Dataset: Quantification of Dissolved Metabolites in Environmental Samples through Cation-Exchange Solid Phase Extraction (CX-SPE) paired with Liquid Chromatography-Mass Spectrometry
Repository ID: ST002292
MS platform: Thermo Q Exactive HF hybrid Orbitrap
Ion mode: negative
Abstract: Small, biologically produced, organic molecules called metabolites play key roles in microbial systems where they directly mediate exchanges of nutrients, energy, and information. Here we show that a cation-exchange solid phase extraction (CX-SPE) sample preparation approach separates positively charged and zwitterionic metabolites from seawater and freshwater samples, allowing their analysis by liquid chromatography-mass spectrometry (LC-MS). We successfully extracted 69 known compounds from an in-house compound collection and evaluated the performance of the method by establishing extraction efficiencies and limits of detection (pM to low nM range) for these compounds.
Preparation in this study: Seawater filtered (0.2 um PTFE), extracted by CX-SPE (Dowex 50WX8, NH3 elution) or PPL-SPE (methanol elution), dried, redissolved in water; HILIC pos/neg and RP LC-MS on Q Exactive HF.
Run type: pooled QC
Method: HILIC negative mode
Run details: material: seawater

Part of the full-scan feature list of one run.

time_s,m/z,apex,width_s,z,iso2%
4,197.015,1.1e5,5,-,-
5,224.038,2.1e5,4,-,-
5,242.049,2.0e5,4,-,-
5,225.046,2.0e5,4,-,-
5,212.878,1.6e5,6,-,-
5,211.276,1.6e5,7,-,-
5,198.022,1.4e5,5,-,-
5,148.112,1.3e5,6,-,-
5,142.996,1.2e5,5,-,-
5,157.007,1.1e5,3,-,-
5,135.035,5.9e4,18,-,-
5,240.033,5.8e4,3,-,-
5,146.987,5.7e4,5,-,-
5,155.004,5.1e4,3,-,-
5,91.980,4.2e4,16,-,-
6,93.008,2.7e5,3,-,-
6,89.013,2.5e5,3,-,-
6,97.003,1.3e5,7,-,-
6,107.965,1.2e5,4,-,-
6,120.019,1.0e5,8,-,-
6,101.982,9.5e4,6,-,-
7,98.955,1.1e5,10,-,-
8,72.992,1.7e5,7,-,-
8,63.991,1.3e5,3,-,-
8,101.035,9.5e4,6,-,-
8,100.003,8.6e4,19,-,-
8,101.023,8.0e4,36,-,-
8,112.003,6.2e4,12,-,-
8,62.984,6.1e4,4,-,-
9,98.024,2.7e5,51,-,-
9,112.998,1.8e5,19,-,-
9,87.008,1.7e5,7,-,-
9,115.003,1.6e5,12,-,-
9,96.008,1.6e5,38,-,-
9,99.925,1.5e5,7,-,-
9,99.055,1.5e5,11,-,-
9,87.019,1.4e5,14,-,-
9,85.040,1.3e5,36,-,-
9,113.035,1.1e5,24,-,-
9,112.014,1.0e5,12,-,-
9,127.050,8.1e4,18,-,-
9,68.024,5.8e4,14,-,-
9,103.003,5.8e4,8,-,-
10,147.067,3.3e5,9,-,-
10,95.024,3.0e5,9,-,-
10,186.078,3.0e5,5,-,-
10,124.051,2.9e5,5,-,-
10,107.024,2.8e5,9,-,-
10,111.055,2.7e5,6,-,-
10,122.035,2.5e5,9,-,-
10,138.066,2.3e5,9,-,-
10,96.056,2.1e5,64,-,-
10,108.056,2.0e5,9,-,-
10,173.083,2.0e5,4,-,-
10,97.040,1.9e5,9,-,-
10,67.029,1.7e5,5,-,-
10,149.046,1.6e5,9,-,-
10,111.019,1.5e5,15,-,-
10,123.067,1.5e5,5,-,-
10,162.078,1.5e5,4,-,-
10,146.035,1.4e5,7,-,-
10,134.071,1.2e5,8,-,-
10,125.035,1.1e5,7,-,-
10,202.074,1.1e5,4,-,-
10,119.024,1.1e5,12,-,-
10,79.029,1.1e5,7,-,-
10,104.024,1.0e5,11,-,-
10,160.051,1.0e5,4,-,-
10,190.073,9.5e4,8,-,-
10,98.035,8.3e4,9,-,-
10,109.051,8.0e4,16,-,-
10,84.019,7.9e4,5,-,-
10,122.071,7.3e4,15,-,-
10,139.050,7.0e4,9,-,-
10,96.019,6.8e4,9,-,-
10,93.020,6.0e4,11,-,-
10,201.077,6.0e4,10,-,-
10,174.067,6.0e4,5,-,-
10,93.045,5.9e4,15,-,-
10,95.060,5.7e4,8,-,-
10,199.073,5.6e4,7,-,-
10,138.030,5.6e4,35,-,-
10,125.071,5.3e4,8,-,-
10,66.017,5.0e4,6,-,-
10,204.088,4.6e4,7,-,-
10,116.034,4.4e4,9,-,-
10,149.082,4.0e4,9,-,-
11,116.024,1.6e5,6,-,-
11,94.029,8.4e4,18,-,-
11,84.044,7.0e4,10,-,-
11,112.039,6.3e4,11,-,-
11,164.046,6.0e4,15,-,-
11,200.057,4.6e4,29,-,-
11,126.030,4.2e4,30,-,-
12,212.133,1.4e5,26,-,-
12,61.116,1.3e5,13,-,-
12,178.054,5.3e4,29,-,-
12,199.098,4.6e4,9,-,-
12,96.044,4.4e4,7,-,-
12,151.051,4.2e4,10,-,-
12,127.075,4.1e4,17,-,-
13,61.001,2.9e5,9,-,-
13,102.055,1.1e5,87,-,-
13,82.960,7.3e4,17,-,-
13,123.019,5.5e4,17,-,-
13,122.024,5.3e4,25,-,-
13,166.957,5.1e4,28,-,-
13,235.953,4.9e4,7,-,-
14,72.008,2.0e5,48,-,-
14,171.831,5.0e4,16,-,-
14,113.060,4.3e4,77,-,-
15,139.006,3.0e5,10,-,-
15,167.053,1.0e5,16,-,-
17,115.039,7.0e4,71,-,-
17,239.113,5.3e4,81,-,-
17,215.082,4.2e4,9,-,-
17,128.034,8.3e4,51,-,-
18,144.974,4.0e4,19,-,-
20,115.003,9.2e4,28,-,-
21,96.976,3.2e5,16,-,-
21,61.017,2.7e5,5,-,-
21,135.067,1.6e5,16,-,-
21,133.040,1.2e5,8,-,-
21,216.089,1.1e5,5,-,-
21,107.037,9.9e4,6,-,-
21,239.106,8.4e4,11,-,-
21,191.093,8.1e4,8,-,-
21,128.009,7.4e4,17,-,-
21,176.082,6.0e4,35,-,-
21,176.057,5.0e4,8,-,-
21,191.057,4.9e4,23,-,-
21,257.939,4.6e4,36,-,-
21,131.061,4.5e4,16,-,-
22,95.975,8.3e4,78,-,-
23,238.128,7.8e4,75,-,-
23,74.961,4.5e4,53,-,-
24,227.177,4.6e4,9,-,-
25,170.081,4.6e4,21,-,-
25,165.041,4.3e4,21,-,-
25,119.946,4.3e4,36,-,-
26,61.017,1.5e5,11,-,-
26,204.089,7.3e4,32,-,-
26,117.045,5.5e4,21,-,-
26,189.089,4.1e4,12,-,-
26,201.089,4.1e4,22,-,-
27,144.056,1.9e5,16,-,-
28,139.006,3.3e5,15,-,-
28,90.009,2.8e5,14,-,-
28,159.067,2.6e5,11,1,-
28,146.071,2.0e5,10,-,-
28,175.062,1.9e5,15,-,-
28,172.062,1.9e5,11,-,-
28,198.078,1.6e5,16,-,-
28,189.078,1.4e5,15,-,-
28,161.083,1.2e5,16,-,-
28,119.060,1.2e5,15,-,-
28,200.094,1.2e5,11,-,-
28,202.073,1.0e5,11,-,-
28,216.089,1.0e5,8,-,-
28,183.067,9.0e4,11,-,-
28,210.078,8.3e4,11,-,-
28,156.056,7.9e4,9,-,-
28,201.078,7.9e4,28,-,-
28,188.093,7.3e4,17,-,-
28,158.046,7.2e4,22,-,-
28,115.029,7.1e4,24,-,-
28,117.091,6.9e4,58,-,-
28,227.105,6.8e4,10,-,-
28,149.082,6.6e4,17,-,-
28,228.089,6.3e4,11,-,-
28,123.901,5.2e4,26,-,-
28,172.070,5.0e4,20,-,-
28,199.062,4.5e4,35,-,-
28,176.057,4.1e4,22,-,-
28,228.932,4.0e4,24,-,-
28,119.048,4.0e4,6,-,-
28,159.030,4.0e4,16,-,-
29,162.067,1.4e5,16,-,-
29,225.089,1.0e5,21,-,-
29,191.093,6.2e4,15,-,-
29,211.074,5.7e4,10,-,-
29,237.089,5.1e4,8,-,-
29,328.156,4.8e4,33,-,-
29,230.105,4.6e4,27,-,-
30,167.053,1.1e5,9,-,-
30,185.083,9.4e4,26,-,-
30,188.939,7.0e4,59,-,-
30,127.075,4.4e4,28,-,-
31,249.970,1.6e5,86,-,-
31,61.027,7.0e4,26,-,-
31,218.105,4.1e4,11,-,-
32,100.039,1.9e5,98,-,-
32,224.013,1.3e5,79,-,-
32,169.052,6.5e4,18,-,-
32,162.959,5.8e4,79,-,-
32,199.097,4.3e4,60,-,-
32,183.004,4.0e4,9,-,-
33,125.071,5.0e4,11,-,-
33,61.005,4.1e4,9,-,-
35,61.017,1.9e5,6,-,-
